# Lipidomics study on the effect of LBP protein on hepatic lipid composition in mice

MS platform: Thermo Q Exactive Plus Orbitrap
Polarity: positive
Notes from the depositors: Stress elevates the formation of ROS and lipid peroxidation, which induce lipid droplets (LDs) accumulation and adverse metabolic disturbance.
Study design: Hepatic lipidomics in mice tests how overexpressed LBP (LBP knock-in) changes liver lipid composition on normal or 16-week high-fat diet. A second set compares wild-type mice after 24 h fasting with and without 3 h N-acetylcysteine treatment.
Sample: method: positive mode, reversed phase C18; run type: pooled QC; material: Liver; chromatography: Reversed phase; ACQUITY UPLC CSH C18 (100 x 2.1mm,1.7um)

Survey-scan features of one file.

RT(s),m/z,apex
199,870.5479,1.0e6
200,488.3102,4.9e6
201,544.3376,1.0e7
201,228.1954,1.6e6
201,943.7130,1.6e6
203,542.3207,7.5e6
203,408.3075,7.3e6
203,590.3210,4.3e6
203,566.3205,4.2e6
203,404.3150,3.2e6
203,424.2815,2.3e6
203,426.2971,1.7e6
203,250.1772,1.7e6
203,531.3645,1.1e6
203,266.1720,1.0e6
203,852.5354,9.6e5
203,850.5191,9.0e5
203,431.3834,8.4e5
204,534.2948,2.6e6
204,468.3449,1.3e6
205,448.2785,1.2e6
209,539.3483,4.5e6
209,700.4516,1.4e6
209,517.3662,1.3e6
210,678.4698,1.5e6
216,398.4348,1.4e6
217,565.3636,4.9e6
217,543.3820,1.4e6
217,430.3309,1.2e6
217,581.3379,8.7e5
226,328.3202,2.1e6
227,456.4039,1.2e6
230,343.2624,1.1e6
235,552.4015,2.4e6
235,455.3336,1.4e6
239,628.1946,8.3e5
242,454.3883,9.2e5
246,431.3124,1.8e6
246,574.3831,1.4e6
250,510.3547,5.3e6
250,482.3233,5.2e6
250,423.3436,9.6e5
253,454.2919,1.7e6
255,812.5404,1.6e6
255,536.3703,9.2e5
256,590.3211,1.6e6
256,319.2624,1.6e6
256,566.3208,1.5e6
257,518.3210,9.5e6
257,546.3521,6.6e6
257,542.3208,2.8e6
257,860.5398,8.4e5
257,810.5256,8.2e5
259,558.4356,5.6e6
259,544.3380,2.9e6
259,975.7765,2.0e6
259,232.0610,1.1e6
259,504.3052,1.0e6
260,524.3701,8.0e6
260,568.3386,2.3e6
260,522.3549,2.2e6
260,790.5576,1.8e6
260,838.5576,1.6e6
260,500.4663,1.2e6
260,788.5421,1.1e6
260,480.3078,9.1e5
260,507.3647,8.5e5
260,502.2915,8.2e5
261,496.3388,1.2e7
261,746.5942,6.7e6
261,763.5645,5.1e6
261,520.3394,3.4e6
261,484.2937,1.3e6
261,526.2919,1.2e6
261,762.5671,1.1e6
263,443.2669,7.3e6
263,381.2965,3.6e6
263,765.6015,3.2e6
263,850.5226,1.8e6
263,760.6453,9.1e5
264,742.6357,5.5e6
264,485.5030,4.6e6
264,801.5745,3.6e6
264,716.4000,2.7e6
264,744.4326,1.4e6
264,741.6391,1.3e6
265,557.4420,1.9e6
267,721.3552,3.1e6
268,840.5726,1.0e6
269,769.5725,6.0e6
269,769.6430,1.4e6
269,768.5763,1.3e6
269,785.5468,1.2e6
269,437.1926,8.6e5
269,854.5528,8.5e5
271,413.2653,7.2e6
271,814.5572,8.7e5
271,429.2394,8.2e5
272,391.2833,6.6e6
272,874.7834,9.9e5
